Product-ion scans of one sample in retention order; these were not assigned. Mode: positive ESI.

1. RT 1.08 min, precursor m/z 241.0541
225.9183	5
215.0281	4
198.9913	6
197.9801	5
193.9355	5
180.9831	32
174.9908	6
164.9691	14
163.1143	5
162.9721	100
162.9441	6
162.9238	4
159.9671	5
152.9395	5
138.9735	5
134.9771	6
130.9685	5
116.9671	4

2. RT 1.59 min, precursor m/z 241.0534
223.1698	6
199.0323	6
198.9922	11
197.9867	7
182.0662	7
181.9884	6
180.9823	55
178.9649	7
166.9648	6
164.9704	12
163.9750	10
162.9726	100
133.9462	7
129.0562	7
121.0923	6
118.9862	5
116.9094	6
97.8836	6

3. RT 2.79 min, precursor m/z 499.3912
499.3878	43
497.2288	43
497.1982	51
457.2121	39
418.1595	43
394.2075	54
393.2083	66
362.1726	39
352.2104	39
348.0995	38
329.7077	43
307.0964	42
306.0859	39
305.1697	63
250.0206	38
226.9579	100
219.1014	39
142.9999	40

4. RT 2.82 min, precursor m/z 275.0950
262.9973	28
261.9914	100
260.9961	32
259.9940	91
236.0986	19
228.0985	22
223.1517	18
201.1036	19
197.1147	43
196.0992	77
195.0947	59
181.0760	23
157.1047	20
155.0735	22
154.1679	19
108.0823	20
105.0728	22
69.9789	18

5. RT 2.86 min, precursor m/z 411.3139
409.2005	35
409.1937	25
409.1471	22
379.1718	22
349.0394	21
336.1751	40
333.1783	27
322.0313	21
311.0144	25
305.1546	100
272.1073	24
259.1260	22
251.0600	21
250.0949	23
207.0933	23
191.0207	21
177.0902	25
149.0569	21

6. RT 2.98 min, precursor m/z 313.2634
311.1438	100
297.0781	24
283.1554	22
270.1570	64
261.0524	23
253.0004	24
252.1493	40
248.0806	24
238.1125	23
237.1090	60
235.1277	24
200.1938	22
191.0679	38
163.0717	42
157.1002	27
155.9997	23
135.0853	34
95.0499	25

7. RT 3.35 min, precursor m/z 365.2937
334.0153	12
332.1926	13
331.1856	25
320.1524	14
319.1498	34
301.1326	14
261.1423	18
248.9715	10
243.0074	10
236.9532	10
208.1017	18
207.0983	100
205.1131	10
205.0817	16
198.0093	10
192.9458	10
135.0427	14
98.0020	13

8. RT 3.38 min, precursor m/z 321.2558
319.2195	55
319.1572	79
283.0720	56
282.1119	65
275.1830	54
264.0642	63
259.1271	52
251.1651	57
240.9891	100
233.0731	52
213.0872	52
180.9846	92
167.0708	53
162.9713	94
127.0749	58
118.9844	53
111.0048	66
105.0692	53

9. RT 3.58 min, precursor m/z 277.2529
241.1289	76
236.9509	67
236.0603	100
230.1029	67
227.1420	75
218.0989	70
215.0300	66
209.1040	88
201.1246	66
198.1527	72
197.0164	81
189.0356	70
181.0161	84
180.9920	81
162.1033	81
154.1195	66
137.0274	66
110.9757	70

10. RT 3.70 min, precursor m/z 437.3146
437.3140	22
435.2075	100
434.3400	26
434.2086	68
395.1902	19
371.1588	24
368.1714	21
341.2155	40
315.0404	20
313.9182	19
294.7683	19
255.1740	20
249.1732	24
247.0575	20
236.0603	21
233.1556	21
221.0712	20
195.0250	22

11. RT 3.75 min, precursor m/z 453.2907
451.1926	71
400.4816	80
372.1984	100
355.1057	69
340.0995	70
329.2298	77
314.1832	73
310.0769	69
265.9732	74
241.1645	73
234.0471	70
191.0716	70
163.1592	70
162.9711	70
150.9542	69
150.0266	80
137.0556	69
127.0778	70

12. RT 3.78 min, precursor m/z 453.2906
451.2502	46
451.1867	44
451.1024	97
450.2182	100
418.1669	48
391.2160	57
385.1602	46
349.4290	44
329.9525	51
320.1299	83
316.0733	45
269.9474	47
219.0790	47
213.0827	48
193.1320	59
178.0648	44
172.1221	51
136.0511	44

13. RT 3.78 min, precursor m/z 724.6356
685.1382	4
649.1779	3
607.6110	3
439.1935	10
438.1957	29
437.2909	3
437.1928	100
437.0075	3
422.3074	3
383.1672	3
358.1875	3
328.0756	3
315.2142	3
309.1527	3
276.1025	3
222.1351	3
192.8279	3
180.0860	3

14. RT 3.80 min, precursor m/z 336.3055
334.2353	56
317.2129	100
310.9153	48
309.1423	56
304.2773	63
293.8677	57
291.1858	47
268.0805	57
255.0917	47
247.0518	47
243.1017	53
227.0648	55
213.9929	64
213.9143	47
207.0979	59
181.9575	46
165.1250	46
160.1360	46

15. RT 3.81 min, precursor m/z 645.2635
643.2848	27
625.2635	28
611.1047	34
610.1270	23
609.1096	100
551.6324	27
473.8699	23
437.1932	74
432.2161	23
412.0723	38
410.0771	73
373.2104	23
365.1849	23
358.1913	28
355.1960	24
355.1473	25
251.1851	23
222.0146	33

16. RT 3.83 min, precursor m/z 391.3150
389.2274	30
371.1451	13
347.1786	12
304.1296	15
285.1069	12
247.1281	29
247.0956	17
246.1082	16
245.1136	54
235.1303	14
235.0761	14
203.0997	19
192.0694	19
191.0655	100
167.0650	15
151.0319	21
150.0620	25
107.8558	12

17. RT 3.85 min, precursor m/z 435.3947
406.2851	36
404.2480	37
399.2133	39
396.1098	36
387.1823	55
339.9569	33
319.0950	34
276.0901	31
264.9621	31
245.0294	33
205.0756	31
197.0708	32
180.0575	100
166.0854	36
146.0922	34
145.0895	48
144.0766	72
109.0973	33

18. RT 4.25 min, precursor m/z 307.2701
305.1577	9
292.2709	7
286.9374	6
264.1567	7
248.1329	10
247.1317	27
219.1357	10
219.0974	7
210.0875	7
208.1038	20
207.1336	6
207.0972	100
205.0767	12
195.1305	7
195.1055	9
178.0956	7
161.1378	6
135.0813	7

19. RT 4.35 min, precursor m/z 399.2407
368.1089	35
367.1079	100
366.1009	15
356.1490	13
355.1424	22
340.1200	29
339.1103	14
335.0763	11
323.1174	14
309.0966	20
308.0944	17
307.0854	17
306.0802	11
296.1252	11
281.1092	11
280.0992	25
279.0891	14
278.0835	10

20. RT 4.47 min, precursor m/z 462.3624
450.2492	69
447.2941	72
415.1678	100
413.1299	63
399.1506	67
398.1454	57
395.2798	57
374.1505	57
369.8634	64
334.1238	57
317.1297	65
316.7932	74
261.0773	64
251.1577	69
235.1302	64
186.0964	59
171.0593	58
107.0867	69

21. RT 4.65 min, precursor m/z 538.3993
536.2673	34
536.2206	81
521.2481	40
520.2392	37
507.4914	32
498.5105	41
490.2228	46
368.9409	41
366.0989	38
365.0933	57
364.0869	100
352.0945	43
325.0955	36
323.0879	41
306.2040	34
288.1257	55
230.0918	40
164.1055	32

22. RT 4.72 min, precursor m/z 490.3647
488.3486	100
467.1927	61
464.1310	77
456.2213	95
442.1884	73
413.4037	61
404.7066	68
373.2108	65
367.1615	60
352.0343	68
314.9107	65
307.1480	65
302.7868	64
262.0935	61
240.8855	63
192.0993	67
190.0501	61
107.0823	71

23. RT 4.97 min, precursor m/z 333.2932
331.1861	21
316.1932	11
313.1739	26
292.2288	14
287.1609	39
275.1958	11
247.1288	26
246.1602	11
230.0816	14
229.0795	60
228.0691	11
217.0801	12
208.1007	19
207.0971	100
206.1277	41
205.1199	19
133.0602	13
121.0628	10

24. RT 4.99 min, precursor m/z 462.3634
285.7722	100

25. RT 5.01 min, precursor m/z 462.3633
460.2241	100

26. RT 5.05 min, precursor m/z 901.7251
466.2641	2
465.2393	9
464.2332	24
463.2388	23
462.2369	100
248.8573	1
219.1121	1

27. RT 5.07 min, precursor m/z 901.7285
466.2392	2
465.2384	10
464.2361	29
463.2411	28
462.3129	1
462.2379	100

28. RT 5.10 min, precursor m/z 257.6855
250.1174	16
249.1108	100
240.1055	80
239.7264	14
233.0955	30
219.0976	15
218.0973	15
211.1013	16
204.0317	15
201.0412	15
200.0914	17
197.0993	16
159.1360	14
149.0224	16
131.0486	38
124.0768	15
121.0652	14
104.0587	14

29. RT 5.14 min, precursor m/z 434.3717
431.7855	36
431.7482	37
431.2409	100
405.1569	65
390.3699	28
387.1533	29
381.1852	34
373.1393	37
369.1412	46
317.0167	32
266.0137	32
261.0891	31
219.0979	28
199.1285	34
174.1286	27
168.1028	30
137.0634	31
133.0868	32

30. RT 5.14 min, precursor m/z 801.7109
759.3621	40
727.7294	41
727.3107	41
719.6835	42
712.0858	60
621.9224	44
533.0251	60
488.3015	41
464.2380	41
462.2361	100
428.1982	46
375.1022	47
364.1000	46
350.8868	52
336.1934	41
305.1334	56
278.0782	45
249.1060	40

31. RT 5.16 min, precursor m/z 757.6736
721.3184	36
717.8860	33
664.7327	36
622.0667	33
496.1426	36
464.2411	46
463.2378	81
462.2550	100
459.1267	34
441.1566	54
424.2382	43
359.1732	36
357.1472	33
340.2962	46
314.1994	34
253.0824	34
158.9581	33
152.9445	36

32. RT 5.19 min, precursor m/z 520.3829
518.2328	56
492.2810	19
488.1825	42
487.1897	40
486.1921	100
478.2058	40
460.1827	21
432.2284	26
391.1809	18
362.0669	22
318.0916	19
298.2695	19
296.9444	22
280.0181	29
182.0150	19
147.0567	23
123.1147	18
82.9784	17

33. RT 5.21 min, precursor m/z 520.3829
518.2244	100
501.2977	37
490.2696	59
487.1931	73
486.1903	58
478.2029	58
441.1592	57
430.2889	53
415.2084	36
384.7449	33
373.0705	39
367.4113	40
361.2922	33
357.1661	33
260.9975	33
199.0069	34
147.0523	41
78.0789	37

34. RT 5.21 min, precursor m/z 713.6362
711.8052	83
685.1999	83
673.7779	89
670.7647	72
629.1995	100
623.2438	83
613.2245	93
566.0917	80
509.0397	76
475.2340	81
462.7327	78
447.1563	80
317.2084	74
281.9545	89
270.1322	80
220.0417	83
203.1038	93
133.0834	98

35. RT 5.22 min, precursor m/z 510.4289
508.2830	100
492.2737	14
490.2649	10
474.3095	10
454.2832	11
438.2540	31
437.2653	21
436.2578	29
396.4764	14
371.1589	12
353.9916	11
338.1091	12
310.1843	12
291.0348	12
279.1015	10
219.1276	12
207.0334	12
97.0637	11

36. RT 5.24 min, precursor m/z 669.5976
623.5460	69
612.8985	61
575.8957	69
572.9721	60
532.1157	60
462.2355	89
455.0888	60
381.2007	76
357.2145	60
339.1919	62
326.9105	60
303.1448	61
287.1435	100
276.1204	62
219.1243	65
196.0309	75
170.0202	70
107.1054	65

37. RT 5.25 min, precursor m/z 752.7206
736.4840	43
616.3519	31
596.8609	40
596.2048	47
561.1682	31
519.2679	34
452.0502	31
441.1570	100
357.1431	41
331.1807	31
309.1858	32
303.0478	34
280.1693	35
277.2184	73
271.1467	42
258.9886	34
226.9669	39
195.1821	37

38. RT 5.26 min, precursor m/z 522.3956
520.2426	100
512.6682	5
498.9959	5
496.2393	5
480.2043	8
478.1947	10
461.2177	4
443.5015	5
388.2219	5
364.8481	4
352.0429	4
298.1725	5
292.8839	5
287.0894	5
257.9998	4
239.0645	5
161.0899	6
129.0848	5

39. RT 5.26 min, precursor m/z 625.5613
614.5692	82
600.0002	96
556.7642	72
454.1932	77
425.1520	77
419.9081	65
410.3923	100
347.1614	88
292.1964	67
276.0838	79
271.1661	70
243.1094	63
227.9511	68
203.1033	65
199.0954	82
174.0260	77
160.1165	65
151.9836	95

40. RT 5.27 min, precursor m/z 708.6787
692.4632	62
665.4500	73
620.8552	68
550.0374	78
420.9526	58
401.2206	63
399.2500	61
393.2173	88
391.2035	72
373.1633	78
367.1665	68
319.2489	66
302.9679	62
277.2165	92
228.0443	65
157.9233	70
133.0849	100
119.0896	65

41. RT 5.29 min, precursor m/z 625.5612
610.0640	56
595.2429	51
579.2240	60
572.0625	62
513.2724	71
493.1281	64
424.8947	51
375.1649	56
371.1676	100
318.1833	58
308.1474	57
273.0797	58
272.2126	50
271.1605	56
220.9337	50
215.0898	78
173.0457	54
155.0656	60

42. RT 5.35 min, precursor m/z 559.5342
461.1110	5
448.2983	5
447.2529	8
369.8483	5
341.2015	8
321.2503	5
303.1776	6
302.1751	27
301.1726	100
277.3352	5
277.2131	9
275.1985	6
271.1007	6
248.1018	5
211.1303	5
165.0986	5
133.0903	10
121.0620	6

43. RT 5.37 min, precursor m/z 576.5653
559.3840	46
535.6835	22
509.1734	16
467.2686	17
447.2576	24
331.1768	26
302.1744	26
301.1740	100
282.1845	16
279.1963	45
278.3435	17
249.0712	17
234.1867	17
233.1951	17
225.1848	17
166.1655	17
165.0940	17
150.0761	17

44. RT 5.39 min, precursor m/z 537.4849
520.2454	4
497.6721	2
364.0719	3
363.0793	2
362.1203	2
362.0761	5
334.0875	2
287.1435	2
280.1946	17
279.1927	100
275.2479	2
273.1490	2
266.0535	3
261.0516	3
247.1544	3
243.1213	3
199.0951	2
172.0654	2

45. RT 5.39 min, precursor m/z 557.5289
555.3561	5
537.3747	3
524.3723	4
524.2675	3
505.3548	4
475.3458	3
447.2667	4
303.1855	5
302.1767	26
301.1749	100
233.1882	3
233.0599	3
215.0955	4
177.1112	3
165.0975	4
148.0837	3
133.0864	5
119.0853	3

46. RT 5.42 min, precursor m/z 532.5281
518.2464	19
518.2187	14
516.3586	36
515.3571	54
466.2595	14
462.2989	14
403.2333	45
362.0773	32
359.2174	15
321.2428	18
299.6997	18
280.1968	32
279.1909	100
277.2200	18
249.1085	15
243.9408	14
243.0900	15
177.1080	24

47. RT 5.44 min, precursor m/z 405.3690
392.6643	66
371.2162	58
363.6852	57
359.6737	84
317.1350	75
294.1447	55
292.1244	53
287.1663	56
276.1395	54
274.1542	84
269.2226	57
266.1525	63
252.1895	65
213.0396	55
206.0859	54
205.0807	100
202.0578	58
160.9886	53

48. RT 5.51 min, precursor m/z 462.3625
460.2469	71
426.2644	69
419.9894	91
419.0519	89
410.2429	80
398.8244	84
390.9790	82
374.1195	100
350.8825	67
333.1641	82
322.1602	76
295.8711	87
263.1390	75
256.9236	71
242.9723	82
222.2160	91
167.0052	71
140.0261	75

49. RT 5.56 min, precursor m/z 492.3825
490.3746	89
449.2902	74
421.9320	69
420.2312	80
418.8883	99
388.3543	80
381.1451	84
365.1361	69
344.3373	70
331.2331	84
293.1114	74
279.0105	71
272.1363	69
247.1210	70
180.7786	76
174.0440	74
171.0631	100
164.1091	96

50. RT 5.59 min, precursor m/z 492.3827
490.3759	91
490.2590	72
464.2490	67
455.3164	64
442.6922	49
419.4014	54
367.1464	70
365.1453	58
352.9946	45
346.7045	49
281.1150	47
201.1281	47
201.0265	47
186.9384	55
171.0607	49
132.0990	47
109.1078	45
104.1061	100

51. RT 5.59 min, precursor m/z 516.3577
516.3589	13
487.1951	15
486.1849	38
485.1933	39
484.1903	100
482.2458	11
442.1104	10
388.1189	10
373.1378	10
278.0192	13
262.9935	31
261.9985	22
260.9972	53
225.0199	21
207.1755	9
184.0125	10
182.0097	19
181.0060	10

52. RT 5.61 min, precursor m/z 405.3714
403.2397	100
403.1957	27
373.4600	31
371.2129	37
317.1304	34
316.1602	35
315.1562	56
299.1167	40
279.1061	27
274.1546	77
271.1663	31
249.1422	46
231.1380	35
223.1504	29
220.0975	32
219.0984	100
179.0681	43
161.0588	26

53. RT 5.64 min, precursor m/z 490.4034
465.2231	54
443.2055	63
442.1938	100
441.5230	78
437.1747	77
414.7060	57
406.1733	53
402.1823	74
383.1467	86
367.9918	62
362.8527	59
299.1643	57
288.9245	60
245.9950	56
205.0064	67
166.1540	59
155.1438	53
140.9568	54

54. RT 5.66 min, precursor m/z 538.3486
538.3421	100
536.2366	41
536.1848	16
535.2151	11
519.5840	11
501.0062	12
498.4953	23
490.2325	15
487.2410	12
469.2000	12
454.7653	12
442.4962	12
383.1219	12
336.1530	14
306.1248	11
241.0506	13
200.1034	12
155.0689	10

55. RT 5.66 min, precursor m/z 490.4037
456.2456	64
443.1917	91
442.1950	69
431.3077	51
424.1828	60
420.2340	50
420.1771	50
419.1712	100
401.1612	93
383.1477	57
288.0615	50
264.0507	62
243.0970	55
233.2002	56
231.1717	52
223.0273	51
157.0102	55
127.0477	57

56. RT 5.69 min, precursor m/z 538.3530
536.2383	100
517.5969	27
514.0717	23
507.4987	26
499.4997	26
498.4998	42
474.1897	23
446.9803	26
444.4764	25
442.2474	25
430.1206	22
401.2067	28
392.2295	24
339.0253	31
290.0259	23
271.1260	24
135.0696	27
108.0138	23

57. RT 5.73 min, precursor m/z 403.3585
403.3562	30
401.2320	35
385.2296	30
316.1637	28
315.1523	98
295.0114	26
291.1573	28
283.2579	32
275.1563	32
275.1263	27
274.1512	100
271.1637	49
263.1640	33
248.1423	25
220.1046	38
197.0822	27
179.0661	26
165.0488	76

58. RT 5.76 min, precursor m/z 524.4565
522.6020	3
522.2950	100
486.3209	3
479.1730	2
461.2057	3
459.2095	4
454.2771	2
452.2721	9
451.2801	8
450.2764	17
390.1587	2
350.1318	2
277.8609	2
217.1074	2
190.1256	3
159.0781	2
152.1037	2
135.0047	2

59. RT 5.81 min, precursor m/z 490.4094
487.3277	62
465.1842	30
442.1920	60
437.1845	41
435.5016	37
425.1864	33
424.1907	32
419.1745	31
415.3749	30
401.3375	32
395.3246	35
384.1562	42
383.1534	84
365.1495	100
346.3256	33
291.0056	33
282.1195	37
178.0865	30

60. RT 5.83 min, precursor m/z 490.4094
488.7988	36
442.1920	100
438.4719	34
424.1844	67
419.1784	94
412.2016	35
406.1693	41
401.1612	90
393.9887	34
383.1537	74
374.1560	37
365.1414	93
343.8859	34
293.0801	33
288.9173	52
263.0962	34
248.9635	34
107.0891	34

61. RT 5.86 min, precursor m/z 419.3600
383.2211	7
339.2133	10
331.1483	7
287.1624	9
279.1530	6
278.1100	5
273.1436	22
247.1259	20
235.0940	9
232.2003	6
221.1114	6
220.0990	19
219.0962	100
217.1208	6
193.1270	6
179.0673	16
178.0972	6
135.0726	8

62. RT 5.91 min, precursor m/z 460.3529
458.2010	70
440.1902	22
414.1389	27
400.2126	47
400.1624	24
399.2101	100
340.1259	23
339.1851	29
333.0607	21
331.1460	55
328.1292	27
316.0128	26
309.9332	21
272.9800	26
244.9825	22
156.9918	21
128.9584	22
120.0756	21

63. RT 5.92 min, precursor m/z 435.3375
407.2162	15
406.2125	100
330.6501	8
306.1160	9
243.1049	8
217.0459	8
209.0558	8
200.0491	8
199.0509	7
183.0225	8
165.0058	8
164.0692	19
155.0903	7
147.0461	15
124.0437	8
123.1124	9
119.0507	9
92.0545	8

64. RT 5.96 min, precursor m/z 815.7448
775.6245	73
639.3932	67
635.0582	77
551.1972	70
516.1499	79
498.8868	74
442.2563	68
419.2361	100
373.1723	71
338.9965	88
286.1725	85
247.1370	67
225.1446	68
219.1212	73
206.0549	89
194.0688	65
161.1357	67
159.1213	71

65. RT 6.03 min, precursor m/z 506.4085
504.2925	43
504.2296	95
440.1541	42
415.2177	35
371.1617	44
192.1009	100
164.1044	57

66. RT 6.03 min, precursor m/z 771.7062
767.4544	65
718.2796	93
639.0706	75
618.2310	66
567.8828	65
522.2243	63
475.8509	74
419.2172	66
371.1624	93
332.1504	66
296.1683	66
271.1490	74
268.0549	100
261.0639	63
253.1637	62
249.8942	63
249.0895	66
216.0945	65

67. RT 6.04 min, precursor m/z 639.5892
618.4289	81
603.4474	71
571.9492	64
569.8524	80
539.2739	62
515.3134	74
452.2717	83
448.2309	64
407.1476	83
371.1592	100
361.2294	70
347.0710	80
310.8453	75
296.9461	62
271.1458	75
243.1178	71
188.0588	74
179.0655	62

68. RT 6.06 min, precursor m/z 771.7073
755.4626	73
705.0779	79
701.7794	76
685.3734	84
668.9308	85
663.3123	73
662.3849	90
590.4136	77
519.8909	73
516.1001	73
492.2730	85
413.9134	89
406.0084	79
242.9350	74
236.1350	74
232.0128	79
226.9527	100
147.1195	74

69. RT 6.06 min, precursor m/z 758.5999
726.2485	88
710.4036	88
707.0978	100
664.8969	84
652.9290	86
582.3795	84
486.8486	90
453.2531	96
443.2779	90
419.2072	82
403.2704	100
397.2748	84
373.1338	94
371.1530	82
342.4013	84
213.1184	92
212.1029	86
186.1482	86

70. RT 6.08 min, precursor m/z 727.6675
725.3687	86
724.2666	81
721.4440	81
668.3657	88
641.3562	97
618.2664	81
612.2894	97
599.1741	93
576.9869	91
567.3197	100
539.7372	81
490.2535	84
318.1543	84
288.9229	95
258.0540	84
185.1208	84
183.0581	79
125.0925	86

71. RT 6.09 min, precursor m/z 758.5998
730.8041	71
705.4540	84
704.8358	62
681.1589	70
669.0500	65
636.7750	100
633.4551	62
594.1675	63
564.3896	65
548.3237	67
547.7693	67
513.1124	65
506.2651	89
461.8788	62
447.1834	62
282.0739	65
271.0841	59
184.0718	68

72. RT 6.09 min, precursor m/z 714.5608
699.7258	71
694.2412	86
622.3060	71
550.8521	95
490.8000	71
483.2599	77
451.0209	73
397.9260	89
390.2546	77
381.2021	71
378.2331	73
363.1805	75
308.1888	82
301.1898	100
285.1201	91
244.0313	77
180.0791	79
153.0901	77

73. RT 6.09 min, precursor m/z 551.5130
548.3173	100
522.2535	60
506.2312	58
467.9069	76
452.3615	69
444.8426	60
358.1506	76
328.6714	94
302.2095	73
291.0204	73
264.9466	65
263.1552	74
238.9661	76
219.0154	65
199.0966	97
183.0958	82
127.0363	69
105.0687	58

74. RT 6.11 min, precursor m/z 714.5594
711.3799	72
691.1984	67
612.4668	66
572.7979	70
548.8038	74
542.3802	85
523.3638	74
478.7604	74
438.2069	66
424.9005	72
375.1996	77
352.1842	72
350.2077	100
262.9164	97
175.9481	80
167.0829	69
162.9115	77
147.0835	69

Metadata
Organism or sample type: Cyanobacteria
Acquired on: maXis
Preparation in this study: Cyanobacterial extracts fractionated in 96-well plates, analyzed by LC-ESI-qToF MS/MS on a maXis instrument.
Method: LC-ESI-qToF MS/MS, maXis
Data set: Cyanobacteria
